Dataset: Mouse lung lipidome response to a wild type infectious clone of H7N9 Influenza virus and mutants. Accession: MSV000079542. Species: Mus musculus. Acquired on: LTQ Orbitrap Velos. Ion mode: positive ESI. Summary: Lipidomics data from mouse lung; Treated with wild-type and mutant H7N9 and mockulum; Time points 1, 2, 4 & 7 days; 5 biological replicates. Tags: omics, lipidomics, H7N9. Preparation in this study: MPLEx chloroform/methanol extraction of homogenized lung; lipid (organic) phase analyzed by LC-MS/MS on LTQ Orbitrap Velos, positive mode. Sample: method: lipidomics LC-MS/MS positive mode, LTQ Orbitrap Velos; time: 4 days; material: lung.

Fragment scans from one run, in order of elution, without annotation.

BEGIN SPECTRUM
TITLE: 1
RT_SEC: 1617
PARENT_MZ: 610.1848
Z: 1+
# MZ Abundance
149.045 18
167.055 4
221.084 27
239.095 12
281.052 16
285.010 30
299.062 23
344.977 5
355.070 100
400.985 10
415.037 8
418.995 8
END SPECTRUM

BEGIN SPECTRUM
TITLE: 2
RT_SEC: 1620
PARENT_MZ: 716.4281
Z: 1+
# MZ Abundance
183.980 15
410.262 21
531.451 7
548.154 7
575.605 6
618.590 10
653.263 21
656.589 6
670.477 25
671.415 100
672.508 7
680.594 8
698.455 27
699.565 12
END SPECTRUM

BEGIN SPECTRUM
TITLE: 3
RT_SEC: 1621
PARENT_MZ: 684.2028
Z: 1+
# MZ Abundance
149.045 54
167.055 9
221.084 36
225.043 36
239.094 20
281.051 11
285.009 40
299.061 23
324.985 7
341.018 55
355.070 27
359.028 100
400.986 10
418.994 8
END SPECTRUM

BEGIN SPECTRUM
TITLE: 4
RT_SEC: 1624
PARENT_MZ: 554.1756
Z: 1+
# MZ Abundance
199.139 13
311.241 51
413.494 10
466.233 15
473.427 17
491.345 86
495.417 14
508.563 100
509.513 89
518.460 11
522.317 9
535.504 41
536.376 46
537.426 76
END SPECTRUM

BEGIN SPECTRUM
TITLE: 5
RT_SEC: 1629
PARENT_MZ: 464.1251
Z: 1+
# MZ Abundance
334.308 6
401.428 8
403.483 13
404.329 6
406.379 5
419.283 39
428.764 9
445.451 41
446.395 82
447.155 100
END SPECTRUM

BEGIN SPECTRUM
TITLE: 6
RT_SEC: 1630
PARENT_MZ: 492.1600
# MZ Abundance
141.185 5
429.207 8
447.294 100
448.349 4
473.660 9
474.512 22
475.322 5
END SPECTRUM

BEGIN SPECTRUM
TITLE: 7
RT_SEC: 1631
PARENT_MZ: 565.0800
# MZ Abundance
371.031 100
467.260 4
477.315 6
491.388 5
501.534 5
502.565 4
505.182 12
506.206 7
507.352 10
519.652 10
529.357 5
546.715 32
547.505 24
548.320 5
END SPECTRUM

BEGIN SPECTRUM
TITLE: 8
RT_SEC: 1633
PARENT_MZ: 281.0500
# MZ Abundance
105.070 8
123.104 7
193.138 5
205.167 6
207.059 5
221.128 24
222.822 13
225.173 6
238.252 4
239.110 6
246.271 6
253.077 7
263.207 100
264.232 10
END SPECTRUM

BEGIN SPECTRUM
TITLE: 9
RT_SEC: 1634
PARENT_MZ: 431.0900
# MZ Abundance
98.984 40
149.045 24
151.042 9
167.055 6
208.953 15
210.950 9
311.295 10
341.018 12
342.019 12
343.016 63
359.029 19
360.030 19
361.026 100
431.087 26
END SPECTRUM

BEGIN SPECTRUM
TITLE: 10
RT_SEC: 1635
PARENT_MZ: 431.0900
# MZ Abundance
311.276 7
318.919 8
320.926 16
341.034 16
342.031 18
343.030 100
415.004 12
END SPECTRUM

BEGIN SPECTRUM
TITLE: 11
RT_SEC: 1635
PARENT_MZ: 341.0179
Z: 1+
# MZ Abundance
95.086 4
109.101 2
209.078 2
324.987 47
341.018 100
END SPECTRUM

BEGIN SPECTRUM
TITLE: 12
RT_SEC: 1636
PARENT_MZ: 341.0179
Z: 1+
# MZ Abundance
209.213 16
267.225 17
281.292 63
283.105 23
285.219 11
295.298 14
296.354 15
299.276 25
305.203 21
322.257 24
323.214 100
324.204 18
325.015 52
326.091 27
END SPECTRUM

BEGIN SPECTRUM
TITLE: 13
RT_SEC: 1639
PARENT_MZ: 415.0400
# MZ Abundance
131.058 14
267.179 16
327.005 100
328.010 10
337.202 9
341.148 11
351.319 16
352.370 12
354.805 26
369.259 24
370.358 16
373.078 19
397.312 37
398.334 12
END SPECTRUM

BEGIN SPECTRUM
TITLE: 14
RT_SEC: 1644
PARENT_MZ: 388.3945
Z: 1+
# MZ Abundance
163.105 6
251.197 6
269.168 9
296.260 40
297.347 10
307.195 8
309.234 9
314.218 6
325.139 55
328.086 8
343.118 100
353.266 5
370.323 37
371.277 51
END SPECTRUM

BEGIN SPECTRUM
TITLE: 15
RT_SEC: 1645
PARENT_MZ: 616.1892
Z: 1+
# MZ Abundance
358.993 19
392.320 17
442.401 17
477.064 27
481.362 33
493.295 27
553.640 26
569.385 15
571.544 20
597.785 41
598.541 100
599.551 97
607.252 85
607.964 17
END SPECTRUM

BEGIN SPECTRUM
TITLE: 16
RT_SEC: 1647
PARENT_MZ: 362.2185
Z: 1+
# MZ Abundance
148.979 33
247.095 100
265.172 23
303.238 7
305.311 6
327.376 4
345.288 30
346.204 6
END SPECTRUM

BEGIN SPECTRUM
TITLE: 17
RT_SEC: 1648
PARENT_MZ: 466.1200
# MZ Abundance
100.112 5
294.316 100
312.326 32
392.294 6
448.316 7
END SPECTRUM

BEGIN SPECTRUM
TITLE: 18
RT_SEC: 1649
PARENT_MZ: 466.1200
# MZ Abundance
312.360 28
403.302 5
421.298 22
447.387 10
448.313 100
449.219 18
END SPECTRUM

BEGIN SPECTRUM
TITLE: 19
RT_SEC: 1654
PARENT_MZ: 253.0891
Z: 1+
# MZ Abundance
137.149 8
141.114 5
165.175 8
168.949 4
179.056 5
193.066 11
194.983 67
197.084 13
207.214 11
211.033 77
217.127 23
225.088 6
235.190 100
END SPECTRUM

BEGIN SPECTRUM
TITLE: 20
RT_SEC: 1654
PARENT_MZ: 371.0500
# MZ Abundance
116.968 14
195.036 100
268.950 8
310.997 10
329.008 11
353.044 4
371.055 6
END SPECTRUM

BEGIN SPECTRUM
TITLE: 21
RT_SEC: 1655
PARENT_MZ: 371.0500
# MZ Abundance
128.980 12
146.992 10
195.017 27
237.119 4
241.232 11
259.121 40
294.934 10
311.156 10
313.005 4
325.356 6
329.019 100
329.965 5
353.110 27
355.079 83
END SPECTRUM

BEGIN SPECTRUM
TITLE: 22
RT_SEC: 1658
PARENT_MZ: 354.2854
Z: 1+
# MZ Abundance
103.072 100
175.088 73
266.995 8
336.353 9
337.256 36
END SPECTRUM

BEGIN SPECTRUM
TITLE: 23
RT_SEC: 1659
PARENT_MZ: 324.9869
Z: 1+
# MZ Abundance
227.174 7
237.182 9
265.014 11
267.112 12
268.203 7
269.207 7
279.258 11
280.180 6
281.093 8
282.922 8
289.276 18
293.358 7
307.127 100
308.170 9
END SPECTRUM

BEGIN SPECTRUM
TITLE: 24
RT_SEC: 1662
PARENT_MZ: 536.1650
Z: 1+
# MZ Abundance
147.066 4
149.045 56
167.056 11
221.085 11
223.064 10
239.095 6
281.052 76
299.062 100
326.967 5
341.018 11
344.977 23
359.029 15
415.037 47
END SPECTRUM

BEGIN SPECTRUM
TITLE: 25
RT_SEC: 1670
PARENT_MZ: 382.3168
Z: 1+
# MZ Abundance
103.066 100
175.072 54
319.173 7
322.250 5
323.138 5
337.215 27
338.305 5
364.266 41
365.123 20
END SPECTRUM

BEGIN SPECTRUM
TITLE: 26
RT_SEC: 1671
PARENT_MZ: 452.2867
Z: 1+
# MZ Abundance
279.222 4
376.242 5
389.401 17
392.481 11
393.404 6
394.405 8
406.457 6
407.278 100
416.652 5
434.357 70
435.393 40
END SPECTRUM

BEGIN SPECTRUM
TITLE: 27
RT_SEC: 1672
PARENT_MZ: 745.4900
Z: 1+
# MZ Abundance
191.062 74
325.248 11
410.224 33
461.172 9
508.363 10
532.290 36
588.387 29
601.428 9
644.440 91
647.718 12
669.433 9
700.359 100
727.437 25
728.397 15
END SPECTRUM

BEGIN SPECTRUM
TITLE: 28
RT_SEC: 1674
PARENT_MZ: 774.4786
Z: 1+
# MZ Abundance
184.151 8
589.526 21
600.356 7
633.654 29
674.592 14
676.718 7
714.372 8
720.641 7
737.755 8
738.588 17
739.490 8
756.591 100
757.545 16
765.789 7
END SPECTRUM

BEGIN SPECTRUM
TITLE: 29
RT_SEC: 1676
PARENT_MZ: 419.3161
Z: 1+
# MZ Abundance
85.108 19
127.123 65
149.090 16
265.319 12
273.707 6
275.168 100
293.163 41
359.369 5
363.301 12
374.297 9
375.377 8
377.204 5
401.291 40
402.225 8
END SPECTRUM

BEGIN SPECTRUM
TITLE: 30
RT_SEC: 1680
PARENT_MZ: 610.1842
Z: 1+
# MZ Abundance
149.045 15
221.084 28
239.095 14
266.999 5
281.051 14
285.010 29
299.062 20
311.294 5
344.976 4
355.070 100
400.985 10
415.037 9
418.996 7
END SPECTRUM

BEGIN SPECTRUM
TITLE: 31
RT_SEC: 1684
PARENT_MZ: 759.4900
# MZ Abundance
221.009 9
280.952 100
282.011 62
283.021 10
341.083 13
354.970 19
416.079 15
429.106 44
430.104 47
431.073 10
503.189 48
504.089 91
741.470 44
742.507 11
END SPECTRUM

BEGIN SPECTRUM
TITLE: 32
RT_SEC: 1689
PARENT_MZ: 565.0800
# MZ Abundance
195.046 4
357.007 6
371.045 100
399.158 5
459.103 6
460.122 13
477.256 6
505.378 14
506.814 6
507.537 6
509.307 5
519.568 6
546.547 10
547.445 34
END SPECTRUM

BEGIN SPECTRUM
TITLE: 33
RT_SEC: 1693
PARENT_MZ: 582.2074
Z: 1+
# MZ Abundance
223.157 4
371.055 100
519.198 32
526.238 11
537.382 14
564.355 18
565.384 8
END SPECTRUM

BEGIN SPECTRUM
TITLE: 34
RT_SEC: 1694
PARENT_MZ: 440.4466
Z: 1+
# MZ Abundance
377.346 16
380.264 10
381.269 5
382.270 5
395.369 62
422.418 38
423.322 100
424.305 4
END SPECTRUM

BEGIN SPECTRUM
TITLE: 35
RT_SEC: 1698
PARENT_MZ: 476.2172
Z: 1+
# MZ Abundance
183.179 6
326.908 8
341.082 10
346.296 17
355.107 24
371.089 100
413.264 22
416.341 12
418.172 10
420.319 21
431.095 38
448.423 7
458.191 41
459.255 75
END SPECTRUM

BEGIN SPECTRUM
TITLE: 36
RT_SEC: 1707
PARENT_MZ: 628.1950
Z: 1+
# MZ Abundance
207.006 10
223.024 41
341.327 42
342.345 11
355.048 18
371.061 100
445.150 39
453.373 8
565.528 9
567.630 9
593.099 37
609.610 12
610.477 28
611.451 26
END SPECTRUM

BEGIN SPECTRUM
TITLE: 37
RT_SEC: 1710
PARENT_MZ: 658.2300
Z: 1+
# MZ Abundance
206.959 10
223.031 26
224.021 9
225.008 14
355.079 22
356.072 17
357.061 33
371.095 57
372.109 39
373.095 100
445.101 15
446.152 13
447.146 49
595.056 36
END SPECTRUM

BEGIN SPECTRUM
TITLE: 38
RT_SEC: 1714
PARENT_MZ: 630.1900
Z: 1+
# MZ Abundance
207.022 11
223.075 37
224.098 18
225.023 21
355.172 13
356.166 13
357.126 17
371.100 56
372.152 35
373.107 100
445.271 19
447.120 43
595.142 81
612.652 14
END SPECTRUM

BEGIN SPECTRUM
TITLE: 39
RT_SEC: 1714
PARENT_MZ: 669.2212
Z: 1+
# MZ Abundance
341.065 19
484.508 34
536.307 18
549.584 20
551.610 17
571.681 100
598.013 19
605.461 22
606.704 16
609.200 25
610.583 46
611.334 24
613.509 66
651.503 31
END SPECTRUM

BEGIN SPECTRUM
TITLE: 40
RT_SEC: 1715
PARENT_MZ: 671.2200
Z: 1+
# MZ Abundance
356.222 25
398.301 33
447.384 21
468.300 19
490.354 28
506.191 19
535.758 38
573.497 100
610.851 20
615.355 35
635.836 25
652.556 58
653.403 52
655.100 22
END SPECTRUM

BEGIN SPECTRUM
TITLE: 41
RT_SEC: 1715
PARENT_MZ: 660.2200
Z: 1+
# MZ Abundance
223.013 20
224.966 27
357.028 40
358.012 16
359.049 24
371.154 20
372.074 27
373.039 100
374.087 52
375.053 71
447.110 30
448.096 21
449.080 44
597.162 42
END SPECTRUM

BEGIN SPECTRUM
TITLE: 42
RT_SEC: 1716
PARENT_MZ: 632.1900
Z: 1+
# MZ Abundance
223.066 34
224.062 23
225.014 34
371.162 17
372.148 28
373.111 100
374.089 36
375.093 51
447.094 27
448.127 20
449.221 27
597.156 91
614.506 16
615.276 18
END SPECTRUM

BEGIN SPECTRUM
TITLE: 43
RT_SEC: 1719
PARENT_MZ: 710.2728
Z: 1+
# MZ Abundance
223.105 23
355.238 32
371.081 74
445.393 18
525.464 32
537.216 19
569.487 16
593.491 15
612.677 25
629.473 19
647.397 18
665.623 21
692.634 100
693.492 23
END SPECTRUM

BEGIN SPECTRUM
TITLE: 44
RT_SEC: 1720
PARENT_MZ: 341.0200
# MZ Abundance
81.076 14
95.117 22
109.132 22
111.152 16
123.050 19
137.042 14
249.251 18
267.182 61
281.173 23
285.254 87
322.361 17
323.280 36
324.983 100
326.045 26
END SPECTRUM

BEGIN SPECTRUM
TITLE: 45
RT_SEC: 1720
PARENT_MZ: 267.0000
# MZ Abundance
250.968 2
267.000 100
END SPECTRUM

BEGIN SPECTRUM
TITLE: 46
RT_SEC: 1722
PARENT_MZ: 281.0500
# MZ Abundance
123.061 9
139.047 4
181.208 5
193.059 6
207.145 5
221.119 26
223.043 4
235.238 9
238.989 7
245.235 17
253.184 6
262.228 6
263.138 100
264.109 13
END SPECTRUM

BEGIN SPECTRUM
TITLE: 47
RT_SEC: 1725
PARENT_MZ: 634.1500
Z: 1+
# MZ Abundance
616.426 70
617.457 100
END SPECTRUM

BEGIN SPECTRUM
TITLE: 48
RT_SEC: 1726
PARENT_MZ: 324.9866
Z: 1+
# MZ Abundance
111.116 4
123.112 5
153.074 7
209.066 8
251.183 5
265.182 11
267.217 14
279.187 13
280.199 10
283.202 9
289.263 14
290.280 5
306.358 24
307.253 100
END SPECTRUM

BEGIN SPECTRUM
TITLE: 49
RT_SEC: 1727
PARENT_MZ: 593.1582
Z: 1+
# MZ Abundance
194.876 8
295.122 7
355.051 100
371.217 9
519.335 7
535.070 6
547.480 6
548.552 14
556.771 6
574.663 11
575.540 31
576.463 6
577.185 17
585.106 10
END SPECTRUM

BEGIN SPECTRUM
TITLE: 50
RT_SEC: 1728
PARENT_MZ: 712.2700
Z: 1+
# MZ Abundance
373.191 37
509.423 41
589.431 33
594.775 56
595.388 55
601.273 38
625.408 47
649.990 29
654.483 42
656.451 52
667.705 37
684.591 33
693.946 85
694.616 100
END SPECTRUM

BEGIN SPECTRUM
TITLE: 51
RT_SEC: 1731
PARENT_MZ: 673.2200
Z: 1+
# MZ Abundance
297.177 20
371.276 18
543.491 15
552.305 15
575.582 17
596.373 21
599.601 18
613.574 18
626.730 15
637.759 23
638.565 45
655.401 100
656.742 29
658.265 15
END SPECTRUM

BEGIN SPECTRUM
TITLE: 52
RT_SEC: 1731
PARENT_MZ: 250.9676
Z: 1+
# MZ Abundance
117.048 11
123.123 14
135.119 12
174.994 27
187.187 12
191.103 10
193.215 10
195.075 9
205.229 13
207.138 9
208.998 11
215.118 19
233.212 100
233.986 9
END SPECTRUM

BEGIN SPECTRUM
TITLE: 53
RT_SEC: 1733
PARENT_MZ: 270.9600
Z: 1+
# MZ Abundance
158.154 100
158.908 9
159.156 12
196.886 11
227.928 10
260.056 9
266.985 10
END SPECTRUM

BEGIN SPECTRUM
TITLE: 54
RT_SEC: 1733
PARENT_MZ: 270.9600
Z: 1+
# MZ Abundance
113.107 9
129.043 7
159.160 44
199.213 18
211.015 41
215.087 8
224.999 17
229.177 8
230.023 15
235.275 6
239.176 10
252.135 12
253.176 100
254.056 25
END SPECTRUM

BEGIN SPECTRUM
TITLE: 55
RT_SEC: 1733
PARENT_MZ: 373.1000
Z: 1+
# MZ Abundance
268.995 13
283.048 4
285.010 24
286.010 12
287.007 100
301.059 4
357.068 66
END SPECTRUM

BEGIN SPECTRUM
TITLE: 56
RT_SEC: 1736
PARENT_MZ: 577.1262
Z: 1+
# MZ Abundance
221.118 94
239.276 15
265.238 30
281.122 44
355.121 100
415.021 64
489.162 38
517.464 23
519.349 22
541.447 28
558.567 24
559.484 82
560.446 30
569.048 18
END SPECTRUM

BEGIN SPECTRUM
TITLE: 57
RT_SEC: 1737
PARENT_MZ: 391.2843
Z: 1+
# MZ Abundance
71.076 14
85.106 6
113.053 42
148.970 98
166.938 22
233.024 7
261.039 38
279.096 100
373.318 9
END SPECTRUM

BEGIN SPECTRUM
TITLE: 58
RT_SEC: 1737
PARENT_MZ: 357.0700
# MZ Abundance
268.996 6
270.976 2
285.010 11
286.010 8
287.007 38
341.036 2
357.068 100
END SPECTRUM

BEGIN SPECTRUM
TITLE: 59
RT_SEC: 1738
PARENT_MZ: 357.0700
# MZ Abundance
245.130 9
267.043 22
267.985 18
268.982 100
286.993 5
339.258 8
341.080 8
END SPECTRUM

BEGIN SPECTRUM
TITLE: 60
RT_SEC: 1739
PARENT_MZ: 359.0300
# MZ Abundance
269.047 16
270.071 8
270.967 22
285.230 5
313.218 5
314.146 13
341.257 100
342.146 12
END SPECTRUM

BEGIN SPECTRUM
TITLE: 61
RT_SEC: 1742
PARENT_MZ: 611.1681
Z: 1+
# MZ Abundance
149.045 21
221.085 31
222.086 19
239.095 19
281.050 12
282.052 11
285.010 23
286.010 23
299.063 14
300.063 19
355.071 67
356.071 100
401.986 12
416.037 15
END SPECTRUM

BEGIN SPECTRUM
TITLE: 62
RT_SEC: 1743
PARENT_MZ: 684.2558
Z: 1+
# MZ Abundance
149.045 32
221.084 41
225.043 33
239.096 17
281.052 12
285.009 22
299.062 19
341.018 63
355.070 61
359.029 100
400.984 11
418.998 5
429.089 36
475.006 5
END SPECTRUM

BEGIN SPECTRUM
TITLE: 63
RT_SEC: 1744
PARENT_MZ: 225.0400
# MZ Abundance
95.086 4
105.034 23
147.044 6
151.122 6
165.056 5
184.887 10
197.096 19
207.150 6
209.029 100
211.008 73
216.982 9
END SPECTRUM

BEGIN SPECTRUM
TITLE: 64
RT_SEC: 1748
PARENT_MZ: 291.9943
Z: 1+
# MZ Abundance
168.990 14
206.933 28
232.009 99
232.924 14
235.102 16
246.175 24
247.045 28
248.098 13
250.126 30
256.137 15
256.969 27
273.236 42
274.097 90
275.112 100
END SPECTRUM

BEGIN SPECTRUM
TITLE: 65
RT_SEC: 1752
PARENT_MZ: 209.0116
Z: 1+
# MZ Abundance
95.120 4
151.009 6
153.122 4
167.158 7
191.097 58
192.980 100
194.059 7
195.073 5
END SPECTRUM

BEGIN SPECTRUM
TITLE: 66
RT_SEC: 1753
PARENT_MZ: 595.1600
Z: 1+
# MZ Abundance
355.088 50
356.152 25
357.030 61
377.282 28
488.129 21
531.513 23
534.479 19
549.605 46
550.518 21
559.355 31
576.511 38
577.394 100
578.537 26
579.247 31
END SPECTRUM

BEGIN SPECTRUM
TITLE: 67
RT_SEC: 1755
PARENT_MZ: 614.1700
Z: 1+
# MZ Abundance
355.195 18
356.073 30
357.133 100
358.077 43
359.122 53
529.232 13
533.333 12
550.628 11
551.486 19
553.341 12
581.282 16
595.649 19
596.488 48
597.569 81
END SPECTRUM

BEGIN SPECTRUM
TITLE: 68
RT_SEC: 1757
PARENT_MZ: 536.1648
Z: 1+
# MZ Abundance
149.045 57
167.055 13
221.084 11
223.063 11
225.042 4
239.095 6
281.051 77
299.062 100
326.966 6
341.018 10
344.976 24
359.028 17
415.037 47
END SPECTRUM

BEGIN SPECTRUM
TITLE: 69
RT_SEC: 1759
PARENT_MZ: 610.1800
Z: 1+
# MZ Abundance
149.045 16
221.084 27
239.095 13
266.999 5
281.051 12
285.010 27
299.062 16
344.976 4
355.070 100
400.985 11
415.037 10
418.996 7
END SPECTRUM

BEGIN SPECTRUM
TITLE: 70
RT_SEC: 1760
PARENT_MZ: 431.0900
# MZ Abundance
98.984 100
149.045 18
151.042 7
167.056 5
208.953 14
210.950 5
311.295 12
326.984 5
341.018 5
342.020 5
343.016 26
359.029 7
360.028 7
361.026 41
END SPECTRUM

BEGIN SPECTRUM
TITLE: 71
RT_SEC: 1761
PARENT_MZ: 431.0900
# MZ Abundance
208.850 6
210.982 5
237.019 14
311.235 11
318.872 32
320.843 65
340.966 17
341.979 18
342.955 100
386.285 5
413.285 6
415.096 6
END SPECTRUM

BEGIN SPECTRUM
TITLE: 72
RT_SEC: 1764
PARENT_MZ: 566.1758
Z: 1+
# MZ Abundance
222.983 12
281.007 29
296.997 23
299.027 21
371.050 4
372.047 9
461.218 12
503.315 12
506.229 5
521.013 100
547.544 8
548.391 20
549.332 6
557.652 5
END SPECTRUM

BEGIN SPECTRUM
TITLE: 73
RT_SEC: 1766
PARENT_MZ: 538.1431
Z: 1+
# MZ Abundance
149.045 83
151.042 22
281.051 60
282.051 26
283.049 65
299.062 90
300.062 45
301.059 100
322.916 19
346.975 27
361.027 20
417.035 72
419.853 50
478.865 44
END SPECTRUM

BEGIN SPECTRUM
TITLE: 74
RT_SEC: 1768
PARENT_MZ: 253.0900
# MZ Abundance
151.151 4
168.918 5
177.030 8
193.066 18
194.994 54
195.961 5
197.095 5
207.222 12
209.045 4
210.985 78
217.214 11
225.181 8
235.143 100
END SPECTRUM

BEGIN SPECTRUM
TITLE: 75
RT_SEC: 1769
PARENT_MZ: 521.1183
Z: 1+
# MZ Abundance
223.049 51
281.038 77
297.039 33
299.020 22
373.173 18
374.072 59
415.087 19
416.076 50
475.384 22
476.365 19
502.682 26
503.347 100
504.294 17
505.261 17
END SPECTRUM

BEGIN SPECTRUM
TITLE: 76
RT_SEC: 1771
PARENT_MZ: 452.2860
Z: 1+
# MZ Abundance
123.124 6
151.089 5
389.270 15
391.392 4
392.294 12
394.075 7
402.433 4
407.279 100
408.413 5
416.272 5
433.442 8
434.309 49
435.336 37
END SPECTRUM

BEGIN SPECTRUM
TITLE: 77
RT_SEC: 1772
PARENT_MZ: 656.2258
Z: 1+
# MZ Abundance
206.965 9
223.004 28
297.106 5
355.040 38
371.051 100
445.112 39
593.202 21
END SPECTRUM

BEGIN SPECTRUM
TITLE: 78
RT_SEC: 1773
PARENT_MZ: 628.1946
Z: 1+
# MZ Abundance
207.008 9
223.021 40
341.322 7
355.066 19
371.085 100
389.149 4
445.146 33
593.121 33
610.537 12
611.484 8
END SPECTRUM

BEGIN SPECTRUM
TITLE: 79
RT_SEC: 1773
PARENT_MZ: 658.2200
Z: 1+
# MZ Abundance
206.979 7
223.071 30
224.069 9
225.040 10
355.082 22
356.075 13
357.055 35
371.076 61
372.117 29
373.098 100
445.176 15
446.165 17
447.157 50
595.172 35
END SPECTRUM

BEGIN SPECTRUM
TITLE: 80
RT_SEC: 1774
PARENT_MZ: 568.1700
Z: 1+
# MZ Abundance
223.121 10
281.060 10
282.248 10
283.006 10
299.229 20
301.146 10
463.278 48
481.330 42
505.437 39
521.977 15
523.198 100
549.573 13
550.328 25
551.458 17
END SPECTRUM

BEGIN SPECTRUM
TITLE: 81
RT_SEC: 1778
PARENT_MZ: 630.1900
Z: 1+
# MZ Abundance
222.993 71
224.034 23
225.068 22
357.029 23
371.078 74
372.159 49
373.195 100
440.870 22
446.297 23
447.079 25
594.265 26
595.216 87
612.440 51
613.223 35
END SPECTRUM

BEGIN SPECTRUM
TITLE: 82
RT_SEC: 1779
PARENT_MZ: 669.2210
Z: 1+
# MZ Abundance
484.438 67
534.864 32
571.630 100
587.531 23
593.497 29
598.499 25
605.590 47
606.490 28
607.397 22
610.841 33
613.460 28
633.467 21
650.997 44
651.637 57
END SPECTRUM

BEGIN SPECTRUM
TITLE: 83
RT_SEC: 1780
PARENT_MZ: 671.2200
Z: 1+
# MZ Abundance
195.072 31
506.203 21
551.641 13
572.517 13
573.607 100
595.679 20
608.554 23
611.377 39
613.504 18
625.649 16
626.517 14
635.405 15
653.549 76
654.290 30
END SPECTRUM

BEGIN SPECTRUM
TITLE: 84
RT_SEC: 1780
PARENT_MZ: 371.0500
# MZ Abundance
116.968 15
195.036 100
268.950 8
285.010 4
310.997 10
329.008 11
353.044 4
355.070 5
371.055 6
END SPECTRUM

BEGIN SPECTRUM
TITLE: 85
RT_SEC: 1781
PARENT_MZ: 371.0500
# MZ Abundance
128.973 7
147.047 5
195.019 10
241.055 7
259.142 18
295.001 4
311.161 7
329.013 48
353.152 12
355.079 100
END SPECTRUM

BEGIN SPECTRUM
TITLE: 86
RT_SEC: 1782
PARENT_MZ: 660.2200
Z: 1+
# MZ Abundance
224.991 23
357.159 33
358.068 16
359.039 26
371.060 27
372.080 31
373.067 100
374.078 49
375.051 76
447.209 36
448.259 16
449.173 42
597.149 61
642.534 21
END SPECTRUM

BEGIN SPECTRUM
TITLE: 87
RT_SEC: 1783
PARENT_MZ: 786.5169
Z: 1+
# MZ Abundance
184.029 21
502.350 12
601.556 100
614.429 11
645.648 41
705.714 12
710.451 11
725.452 14
726.606 14
728.659 17
743.554 14
750.569 16
768.499 82
769.492 38
END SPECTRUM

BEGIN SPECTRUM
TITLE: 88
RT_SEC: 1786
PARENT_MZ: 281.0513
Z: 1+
# MZ Abundance
123.069 4
181.103 5
189.157 5
207.061 10
209.101 7
221.062 43
222.041 4
223.095 10
235.224 14
239.192 4
245.174 24
253.152 6
263.133 100
264.206 6
END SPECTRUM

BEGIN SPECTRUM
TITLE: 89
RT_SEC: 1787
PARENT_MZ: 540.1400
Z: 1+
# MZ Abundance
283.085 8
435.417 5
459.425 13
464.413 4
477.463 60
479.316 5
480.371 5
482.210 5
494.523 6
495.435 41
507.155 22
521.730 8
522.376 32
523.240 100
END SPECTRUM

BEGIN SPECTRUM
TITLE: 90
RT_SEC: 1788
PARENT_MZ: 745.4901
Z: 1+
# MZ Abundance
203.136 8
219.143 100
219.969 6
604.653 4
672.403 10
687.329 5
687.974 5
727.644 32
728.524 55
END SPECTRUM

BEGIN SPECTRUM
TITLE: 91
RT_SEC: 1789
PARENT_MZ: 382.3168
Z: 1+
# MZ Abundance
100.011 5
103.027 100
175.005 53
284.148 4
322.211 9
323.177 23
337.259 18
341.223 10
364.242 36
365.260 8
END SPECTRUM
